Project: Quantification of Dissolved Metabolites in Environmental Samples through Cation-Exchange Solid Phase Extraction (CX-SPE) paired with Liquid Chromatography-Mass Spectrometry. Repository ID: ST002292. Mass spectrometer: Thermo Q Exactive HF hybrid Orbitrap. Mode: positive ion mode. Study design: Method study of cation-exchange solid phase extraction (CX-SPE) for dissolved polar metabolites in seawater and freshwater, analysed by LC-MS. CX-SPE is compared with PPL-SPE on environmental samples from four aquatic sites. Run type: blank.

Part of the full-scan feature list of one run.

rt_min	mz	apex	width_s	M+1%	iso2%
14.97	153.957	1.8e4	10	-	-
14.99	593.004	3.8e4	10	-	-
14.99	135.024	3.6e4	9	-	-
14.99	250.018	2.0e4	5	-	-
15.01	248.022	1.7e5	9	-	-
15.01	252.977	1.6e5	14	-	-
15.01	290.073	7.2e4	12	-	-
15.01	323.057	6.5e4	567	-	-
15.01	482.965	6.2e4	11	-	-
15.01	235.951	5.9e4	11	-	-
15.01	602.915	5.9e4	14	-	-
15.01	712.953	5.0e4	10	-	-
15.01	179.010	4.5e4	14	-	-
15.01	707.998	3.3e4	7	-	-
15.01	141.984	2.8e4	95	-	-
15.01	218.975	2.4e4	10	-	-
15.01	228.123	2.2e4	29	-	-
15.01	260.001	2.0e4	14	-	-
15.01	599.955	2.0e4	7	-	-
15.01	714.950	1.7e4	10	-	-
15.02	216.079	7.5e4	11	-	-
15.02	367.971	6.9e4	11	-	-
15.02	363.016	4.9e4	10	-	-
15.02	230.995	4.5e4	10	-	-
15.02	478.010	4.4e4	9	-	-
15.02	232.027	2.4e4	12	-	-
15.02	394.234	1.6e4	25	-	-
15.04	597.959	6.5e4	10	-	-
15.04	487.921	6.1e4	14	-	-
15.04	105.045	5.5e4	10	-	-
15.04	717.909	4.3e4	13	-	-
15.04	168.069	3.1e4	22	-	-
15.04	120.957	2.1e4	10	-	-
15.04	230.117	1.6e4	9	-	-
15.05	293.058	1.9e4	10	-	-
15.05	292.015	1.7e4	25	-	-
15.05	98.985	1.6e4	64	-	-
15.05	450.904	1.6e4	6	-	-
15.09	607.870	4.9e4	15	-	-
15.09	334.118	4.4e4	18	-	-
15.09	722.510	2.1e4	44	-	-
15.09	450.341	1.7e4	15	-	-
15.10	349.118	1.7e5	7	-	-
15.10	257.933	1.5e5	18	-	-
15.10	220.916	1.2e5	26	-	-
15.10	194.085	9.3e4	22	-	-
15.10	240.906	7.1e4	21	-	-
15.10	252.138	6.6e4	22	-	-
15.10	492.876	4.9e4	17	-	-
15.10	617.781	4.2e4	7	-	-
15.10	497.832	4.1e4	10	-	-
15.10	612.825	3.7e4	9	-	-
15.10	727.819	2.5e4	15	-	-
15.10	742.685	2.2e4	9	-	-
15.10	732.775	2.0e4	7	-	-
15.10	257.128	2.0e4	19	-	-
15.10	352.260	1.8e4	59	-	-
15.12	183.965	1.3e5	31	-	-
15.12	502.787	9.0e4	11	-	-
15.12	264.884	6.0e4	25	-	-
15.12	390.144	6.0e4	9	-	-
15.12	158.913	4.7e4	26	-	-
15.12	460.815	4.1e4	23	-	-
15.12	591.404	2.5e4	11	-	-
15.12	518.761	2.3e4	18	-	-
15.12	451.994	2.3e4	9	-	-
15.12	737.730	1.9e4	6	-	-
15.12	580.764	1.8e4	19	-	-
15.12	504.782	1.7e4	6	-	-
15.14	593.925	4.2e4	9	-	-
15.15	524.769	4.1e4	7	-	-
15.15	516.876	3.6e4	8	-	-
15.15	374.943	1.9e4	9	-	-
15.15	443.305	1.7e4	28	-	-
15.17	354.027	1.6e5	30	-	-
15.17	404.819	9.4e4	8	-	-
15.17	473.976	8.0e4	11	-	-
15.17	396.925	7.5e4	9	-	-
15.17	426.801	4.0e4	14	-	-
15.17	300.844	2.7e4	28	-	-
15.17	205.947	2.1e4	35	-	-
15.17	636.823	1.8e4	6	-	-
15.19	306.852	1.2e5	25	-	-
15.19	318.002	2.7e4	10	-	-
15.19	418.907	2.1e4	8	-	-
15.20	276.976	9.1e4	10	-	-
15.20	272.970	5.4e4	289	-	-
15.20	298.958	2.9e4	9	-	-
15.22	495.958	2.1e4	25	-	-
15.24	342.900	1.7e4	109	-	-
15.27	412.816	2.0e4	32	-	-
15.27	262.960	1.6e4	12	-	-
15.27	498.855	1.6e4	93	-	-
15.29	105.045	5.7e4	10	-	-
15.29	346.844	4.1e4	28	-	-
15.29	586.051	3.0e4	18	-	-
15.29	322.826	2.4e4	19	-	-
15.31	153.090	1.7e5	386	-	-
15.31	180.895	6.7e4	69	-	-
15.31	220.887	3.4e4	56	-	-
15.34	222.879	2.8e4	44	-	-
15.36	442.860	2.4e4	136	-	-
15.37	376.008	4.6e4	48	-	-
15.37	360.868	2.3e4	41	-	-
15.37	156.949	1.7e4	65	-	-
15.40	105.045	4.8e4	6	-	-
15.40	166.916	3.9e4	58	-	-
15.42	250.051	3.3e4	385	-	-
15.44	155.087	6.2e4	385	-	-
15.45	420.877	2.2e4	44	-	-
15.49	289.971	4.3e4	17	-	-
15.49	189.020	2.6e4	407	-	-
15.54	311.953	2.0e4	15	-	-
15.59	241.971	3.4e4	9	-	-
15.74	113.091	1.6e4	359	-	-
15.77	105.045	5.1e4	18	-	-
15.77	256.059	3.4e4	375	-	-
15.77	245.079	1.8e4	65	-	-
15.84	241.971	3.2e4	11	-	-
15.84	263.953	1.9e4	10	-	-
16.12	118.069	2.0e4	57	-	-
16.32	400.888	7.2e4	267	-	-
16.35	184.889	2.5e4	37	-	-
16.37	105.045	4.5e4	8	-	-
16.38	520.837	1.6e4	75	-	-
16.40	399.891	1.9e4	288	-	-
16.65	232.998	2.7e4	53	-	-
16.68	404.859	1.8e4	203	-	-
16.70	167.997	1.9e4	108	-	-
16.77	254.980	2.9e4	93	-	-
16.78	105.045	4.3e4	4	-	-
16.78	276.962	2.5e4	53	-	-
16.78	193.095	1.6e4	206	-	-
16.83	126.970	6.0e4	110	-	-
16.85	105.045	4.0e4	5	-	-
16.85	298.944	1.6e4	93	-	-
16.87	133.097	4.8e4	60	-	-
16.88	250.025	4.9e4	65	-	-
16.91	156.919	1.6e4	45	-	-
16.97	105.045	4.6e4	6	-	-
16.97	415.212	1.6e4	29	-	-
17.03	322.910	4.4e4	265	-	-
17.03	105.045	4.3e4	5	-	-
17.03	344.892	3.1e4	214	-	-
17.06	244.933	3.5e4	186	-	-
17.10	105.045	4.0e4	4	-	-
17.16	144.113	2.0e4	214	-	-
17.16	213.094	1.7e4	16	-	-
17.18	105.045	4.2e4	9	-	-
17.20	96.056	5.5e4	17	-	-
17.20	112.062	4.7e4	12	-	-
17.20	120.056	2.8e4	13	-	-
17.20	210.930	2.2e4	85	-	-
17.20	108.045	1.6e4	16	-	-
17.30	232.912	2.7e4	59	-	-
17.31	200.968	3.2e4	77	-	-
17.31	164.971	3.1e4	72	-	-
17.33	165.991	1.9e4	67	-	-
17.33	270.909	1.7e4	86	-	-
17.35	141.984	3.6e4	68	-	-
17.36	207.018	6.9e4	71	-	-
17.36	194.998	2.8e4	76	-	-
17.38	214.984	3.6e4	78	-	-
17.40	230.917	5.6e4	93	-	-
17.40	186.953	3.2e4	84	-	-
17.40	169.002	1.9e4	70	-	-
17.41	139.988	8.3e4	88	-	-
17.41	178.986	5.9e4	93	-	-
17.43	193.002	7.4e4	73	-	-
17.43	222.950	2.7e4	54	-	-
17.43	216.980	1.7e4	78	-	-
17.45	209.013	2.8e4	64	-	-
17.48	208.934	5.1e4	79	-	-
17.50	105.045	4.2e4	8	-	-
17.51	180.982	2.4e4	71	-	-
17.53	304.900	2.4e4	224	-	-
17.60	105.045	4.3e4	11	-	-
17.86	105.045	4.1e4	9	-	-
17.88	401.888	2.1e4	226	-	-
17.89	422.870	3.7e4	364	-	-
17.89	382.877	2.9e4	263	-	-
17.95	405.200	3.0e4	380	-	-
17.96	396.917	3.0e4	274	-	-
18.16	105.045	4.5e4	30	-	-
18.19	118.069	1.8e4	29	-	-
18.24	278.903	3.2e4	375	-	-
18.39	202.180	2.3e4	470	-	-
18.41	266.915	2.8e4	263	-	-
18.43	87.092	1.5e5	9	-	-
18.43	156.991	1.0e5	5	-	-
18.43	115.964	5.5e4	5	-	-
18.43	158.986	3.8e4	10	-	-
18.43	458.025	1.7e4	61	-	-
18.43	145.097	1.6e4	95	-	-
18.48	242.955	3.8e4	11	-	-
18.48	105.045	3.4e4	6	-	-
18.49	264.937	2.5e4	9	-	-
18.53	118.069	1.8e4	26	-	-
18.54	292.036	1.9e4	272	-	-
18.57	105.045	3.3e4	6	-	-
